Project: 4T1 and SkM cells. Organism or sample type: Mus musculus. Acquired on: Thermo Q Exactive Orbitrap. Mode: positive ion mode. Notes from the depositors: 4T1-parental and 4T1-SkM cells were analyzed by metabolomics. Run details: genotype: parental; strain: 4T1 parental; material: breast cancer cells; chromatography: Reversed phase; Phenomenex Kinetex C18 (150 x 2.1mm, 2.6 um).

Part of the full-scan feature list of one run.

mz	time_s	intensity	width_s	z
81.520	13	1.3e6	5	-
81.520	20	1.2e6	5	-
81.520	23	1.3e6	12	-
81.520	35	1.5e6	1	-
73.586	35	1.3e6	3	-
73.532	35	7.4e5	1	-
167.999	35	9.0e5	3	-
224.011	35	5.8e5	2	-
65.073	35	5.7e5	3	-
182.985	35	3.4e7	2	1
172.956	35	2.3e6	2	1
180.990	35	1.9e6	2	1
152.995	35	1.8e6	2	1
126.972	35	1.0e6	3	-
148.018	35	8.2e5	3	-
196.017	35	6.5e5	2	-
195.993	35	6.4e5	3	-
99.012	35	5.7e5	2	-
155.991	35	5.3e5	2	-
110.020	36	3.9e7	2	-
154.990	36	3.1e7	2	1
98.512	36	3.1e7	2	-
113.964	36	2.4e7	2	1
141.959	36	1.3e7	2	1
123.040	36	1.1e7	2	1
131.974	36	7.3e6	2	1
159.969	36	6.8e6	2	1
89.507	36	4.8e6	2	-
95.044	36	3.5e6	2	-
150.014	36	3.2e6	2	1
110.522	36	2.7e6	2	-
109.022	36	2.4e6	2	-
120.024	36	2.4e6	2	-
83.536	36	2.2e6	2	-
122.019	36	2.1e6	2	-
97.514	36	2.1e6	2	-
81.520	36	2.0e6	1	-
83.037	36	1.7e6	2	-
99.014	36	1.7e6	2	-
158.003	36	1.7e6	3	1
73.532	36	1.5e6	1	-
141.051	36	1.5e6	3	1
132.003	36	1.4e6	4	-
100.024	36	1.4e6	2	-
164.067	36	1.4e6	2	1
124.041	36	1.3e6	2	1
111.968	36	1.2e6	2	-
99.512	36	1.2e6	2	-
130.008	36	1.2e6	3	-
138.995	36	1.1e6	2	-
137.987	36	8.1e5	2	-
82.014	36	7.8e5	2	-
328.915	36	7.3e5	2	1
77.999	36	7.3e5	2	-
287.888	36	7.3e5	2	-
70.013	36	7.2e5	2	-
139.963	36	6.5e5	2	-
111.519	36	6.0e5	2	1
102.013	36	5.8e5	2	-
94.045	36	2.5e7	2	1
82.537	36	1.6e7	2	1
151.035	36	1.5e7	2	1
145.035	36	8.7e6	2	1
128.019	36	4.1e6	2	1
111.020	36	3.6e6	2	-
143.040	36	3.3e6	2	1
173.030	36	3.3e6	2	1
94.545	36	2.5e6	2	-
152.036	36	1.5e6	2	1
139.988	36	1.4e6	2	-
94.547	36	1.4e6	3	-
112.018	36	1.4e6	2	-
249.939	36	1.0e6	2	-
83.039	36	9.6e5	2	-
109.522	36	7.1e5	2	-
181.988	36	6.4e5	2	-
98.014	36	6.1e5	2	-
271.916	36	5.3e5	2	-
192.062	36	4.9e5	3	-
146.165	37	1.8e7	2	1
129.139	37	2.6e6	4	1
304.894	37	2.3e6	2	1
236.907	37	1.8e6	1	-
203.223	37	1.4e6	2	1
220.934	37	9.4e5	2	-
288.921	37	9.1e5	1	1
204.957	37	9.1e5	1	-
209.946	37	6.8e5	1	-
198.957	37	6.5e5	2	-
372.881	37	1.2e6	1	-
440.869	37	1.1e6	1	-
272.944	37	1.1e6	2	1
508.856	37	6.7e5	1	-
135.003	37	6.4e5	2	-
576.843	37	5.9e5	1	-
340.932	37	5.7e5	1	-
408.919	37	5.7e5	1	-
226.951	37	6.8e7	2	1
362.926	37	1.7e7	2	1
430.913	37	1.6e7	1	1
294.939	37	1.2e7	2	1
498.900	37	1.0e7	1	1
566.888	37	9.2e6	1	1
634.875	37	8.0e6	1	1
702.863	37	7.0e6	1	1
770.850	37	4.8e6	1	1
838.838	37	3.2e6	1	-
668.869	37	2.5e6	1	-
185.115	37	2.3e6	4	1
906.825	37	2.1e6	1	-
600.881	37	2.0e6	1	-
378.900	37	1.4e6	2	-
446.887	37	1.1e6	2	-
310.912	37	9.9e5	2	-
514.874	37	7.4e5	1	-
582.862	37	6.3e5	1	-
532.894	37	6.2e5	1	-
72.081	37	5.5e5	5	-
90.977	38	5.0e7	2	1
158.964	38	2.3e7	2	-
436.879	38	5.3e6	1	-
504.866	38	3.7e6	1	-
242.925	38	3.6e6	2	-
105.042	38	2.9e6	2	1
174.938	38	5.4e5	2	-
164.930	38	3.4e7	5	-
232.917	38	1.1e7	1	-
300.904	38	1.0e7	1	-
368.892	38	5.5e6	1	-
322.886	38	3.2e6	1	-
254.899	38	2.8e6	1	-
278.923	38	2.5e6	1	-
352.876	38	2.1e6	1	-
262.907	38	2.1e6	1	-
284.888	38	1.9e6	1	-
210.935	38	1.1e6	2	-
186.912	38	1.1e6	3	-
316.879	38	7.8e5	1	-
106.950	38	7.5e5	2	-
248.891	38	7.5e5	1	-
183.975	38	6.4e5	7	-
330.894	38	5.7e5	1	-
624.847	38	5.4e5	1	-
352.897	38	4.0e6	1	-
284.910	38	3.0e6	2	-
420.884	38	2.8e6	1	-
358.863	38	1.7e6	1	-
426.850	38	1.7e6	1	-
488.872	38	1.6e6	2	-
312.857	38	1.2e6	1	-
354.894	38	1.2e6	1	-
478.843	38	1.2e6	1	-
292.873	38	9.8e5	1	-
286.907	38	9.0e5	1	-
556.859	38	8.5e5	1	-
484.809	38	7.2e5	1	-
480.840	38	7.2e5	1	-
360.860	38	5.5e5	1	-
486.806	38	4.8e5	1	-
216.923	39	2.0e7	2	1
290.876	39	3.0e6	1	-
342.868	39	2.4e6	2	-
280.092	39	2.4e6	2	1
410.856	39	1.7e6	1	-
232.897	39	1.7e6	2	-
344.865	39	1.5e6	2	-
244.870	39	1.2e6	2	-
412.853	39	1.2e6	1	-
348.834	39	1.1e6	2	-
416.821	39	1.0e6	1	-
468.814	39	9.1e5	1	-
470.811	39	8.2e5	1	-
268.894	39	7.7e5	2	-
418.818	39	6.3e5	1	-
348.079	39	6.2e5	1	-
350.831	39	5.9e5	1	-
234.894	39	5.7e5	2	-
474.780	39	5.6e5	1	-
536.802	39	5.2e5	2	-
476.777	39	5.1e5	1	-
274.881	39	3.4e6	2	-
332.840	39	2.4e6	2	-
334.837	39	2.2e6	2	-
276.878	39	2.2e6	2	-
400.827	39	1.6e6	1	-
402.824	39	1.5e6	1	-
460.782	39	1.1e6	1	-
458.785	39	8.5e5	1	-
406.793	39	7.9e5	2	-
518.741	39	7.7e5	1	-
408.790	39	7.6e5	2	-
336.833	39	7.2e5	1	-
302.829	39	6.4e5	2	-
528.770	39	6.1e5	1	-
462.779	39	5.2e5	1	-
526.773	39	4.9e5	1	-
206.894	39	1.0e7	2	-
208.891	39	6.9e6	2	-
264.852	39	5.4e6	1	-
266.849	39	5.3e6	1	-
148.935	39	4.3e6	2	-
324.808	39	3.6e6	1	-
322.811	39	2.7e6	1	-
382.766	39	2.6e6	1	-
392.795	39	2.3e6	2	-
384.763	39	1.8e6	1	-
390.798	39	1.8e6	2	-
326.805	39	1.8e6	1	-
380.769	39	1.7e6	2	-
440.725	39	1.7e6	2	-
268.846	39	1.7e6	1	-
450.753	39	1.6e6	1	-
150.932	39	1.3e6	2	-
394.792	39	1.1e6	2	-
222.868	39	1.1e6	2	-
508.712	39	1.0e6	1	-
452.751	39	9.5e5	1	-
210.888	39	9.4e5	2	-
448.757	39	8.9e5	1	-
510.709	39	8.2e5	1	-
224.865	39	7.3e5	2	-
282.823	39	6.8e5	1	-
280.826	39	6.5e5	1	-
566.671	39	6.4e5	1	-
340.782	39	6.2e5	1	-
466.748	39	6.1e5	2	-
568.668	39	6.1e5	1	-
386.760	39	6.0e5	1	-
444.719	39	5.9e5	1	-
464.751	39	4.9e5	1	-
80.948	40	5.9e7	2	-
82.945	40	2.1e7	2	-
138.906	40	1.0e7	2	-
222.888	40	5.8e6	4	-
96.922	40	5.7e6	2	-
280.847	40	4.0e6	3	-
282.844	40	2.4e6	3	-
338.806	40	2.1e6	3	-
340.803	40	2.0e6	3	-
224.885	40	1.9e6	3	-
180.904	40	1.8e6	7	-
98.919	40	1.7e6	2	-
398.761	40	1.6e6	2	-
442.722	40	1.4e6	2	-
206.055	40	1.4e6	2	-
396.764	40	1.2e6	2	-
498.683	40	1.1e6	1	-
500.680	40	1.0e6	1	-
438.728	40	1.0e6	2	-
142.901	40	9.9e5	2	-
558.639	40	7.8e5	1	-
516.675	40	7.5e5	2	-
400.758	40	7.4e5	2	-
342.800	40	6.7e5	2	-
121.974	40	6.3e5	2	-
556.642	40	6.3e5	1	-
238.862	40	5.9e5	3	-
296.821	40	5.3e5	3	-
616.598	40	5.0e5	1	-
256.820	40	1.2e7	2	-
254.823	40	8.9e6	2	-
140.903	40	6.9e6	2	-
196.865	40	6.8e6	2	-
198.862	40	6.6e6	2	-
314.779	40	6.5e6	1	-
258.818	40	5.8e6	2	-
372.738	40	4.8e6	1	-
316.776	40	4.1e6	1	-
312.782	40	3.8e6	2	-
374.735	40	3.7e6	1	-
430.696	40	3.2e6	1	-
432.693	40	3.0e6	1	-
258.865	40	2.7e6	3	-
370.741	40	2.3e6	1	-
200.859	40	2.2e6	2	-
490.651	40	2.0e6	1	-
106.086	40	1.9e6	2	-
488.654	40	1.8e6	1	-
272.794	40	1.6e6	2	-
434.690	40	1.6e6	1	-
456.719	40	1.5e6	2	-
376.732	40	1.5e6	1	-
548.610	40	1.4e6	1	-
316.824	40	1.4e6	2	-
376.779	40	1.4e6	2	-
428.699	40	1.3e6	1	-
260.815	40	1.3e6	2	-
318.773	40	1.2e6	2	-
492.649	40	1.2e6	1	-
434.738	40	1.2e6	2	-
546.613	40	1.1e6	1	-
270.797	40	1.1e6	2	-
458.716	40	1.0e6	2	-
606.569	40	1.0e6	1	-
550.607	40	1.0e6	1	-
454.722	40	1.0e6	2	-
374.782	40	9.8e5	2	-
514.678	40	9.4e5	2	-
330.753	40	9.4e5	1	-
388.711	40	9.4e5	1	-
608.566	40	9.2e5	1	-
390.709	40	8.4e5	1	-
274.791	40	7.9e5	2	-
446.670	40	7.0e5	1	-
436.735	40	6.9e5	2	-
486.657	40	6.8e5	1	-
448.667	40	6.8e5	1	-
214.836	40	6.6e5	2	-
332.750	40	6.6e5	1	-
604.571	40	6.6e5	1	-
432.741	40	6.5e5	2	-
572.637	40	6.5e5	2	-
212.839	40	6.3e5	2	-
574.634	40	5.9e5	2	-
664.527	40	5.9e5	1	-
666.524	40	5.9e5	1	-
378.776	40	5.7e5	2	-
506.626	40	5.7e5	1	-
328.756	40	5.7e5	2	-
512.681	40	5.6e5	2	-
494.646	40	5.3e5	1	-
610.563	40	5.2e5	1	-
632.593	40	5.1e5	2	-
90.055	40	5.1e5	3	-
184.073	40	4.3e6	2	-
260.862	40	1.7e6	3	-
258.110	40	1.6e6	2	-
318.821	40	1.2e6	3	-
130.050	40	5.4e5	3	-
205.068	40	5.2e5	3	-
104.107	41	3.0e7	2	1
105.110	41	1.8e6	2	-
148.060	41	1.4e6	3	-
200.907	41	1.1e6	6	-
436.782	41	5.7e5	4	-
438.779	41	5.0e5	4	-
142.948	41	2.3e7	7	-
118.086	41	9.2e6	2	1
320.865	41	2.2e6	4	-
162.112	41	1.7e6	2	1
342.847	41	1.4e6	5	-
284.888	41	1.1e6	4	-
322.862	41	6.6e5	4	-
378.824	41	5.8e5	4	-
98.984	42	5.3e7	3	1
140.011	42	9.5e6	3	1
132.077	42	6.6e6	3	1
120.966	42	1.5e6	3	-
158.922	42	9.3e5	5	-
196.961	42	5.2e5	3	-
116.995	42	5.1e5	3	-
262.906	42	7.6e6	4	-
240.925	42	2.2e6	3	-
382.865	42	2.2e6	3	-
116.071	42	1.7e6	3	1
360.883	42	8.2e5	3	-
172.094	42	8.2e5	3	-
404.847	42	7.2e5	3	-
278.880	42	6.3e5	3	-
502.824	42	6.1e5	3	-
124.937	42	5.5e5	7	-
480.842	42	5.1e5	3	-
338.902	42	5.0e5	3	-
150.112	43	1.1e7	3	1
194.139	44	9.2e5	2	1
84.044	44	8.6e5	13	-
308.091	47	7.4e5	2	1
178.993	47	6.3e5	4	1
172.956	48	5.1e5	10	-
90.977	49	4.8e5	6	-
244.092	49	4.4e6	1	1
266.074	49	1.9e6	1	1
112.050	49	1.6e6	1	-
218.984	49	8.8e5	8	-
81.520	49	5.4e5	4	-
348.070	50	2.9e6	2	1
370.052	50	8.2e5	2	1
332.561	51	2.8e6	2	2
664.116	51	1.6e6	2	1
208.118	51	6.1e5	1	1
686.098	51	5.0e5	2	1
152.057	51	1.5e7	2	1
118.086	51	1.4e7	2	1
72.081	51	2.7e6	2	1
174.039	51	1.7e6	2	1
364.065	51	8.7e5	2	1
194.139	52	2.7e7	3	1
134.081	53	7.1e5	1	-
137.046	53	9.6e7	1	1
308.091	53	7.8e7	1	1
139.050	53	3.5e7	2	1
123.055	53	2.8e7	1	1
150.058	53	1.1e7	1	1
330.073	53	6.6e6	1	1
86.096	53	2.7e6	1	-
133.032	53	2.7e6	1	-
113.034	53	2.6e6	2	1
615.175	53	1.5e6	1	-
204.123	53	1.5e6	1	1
84.044	53	1.4e6	2	1
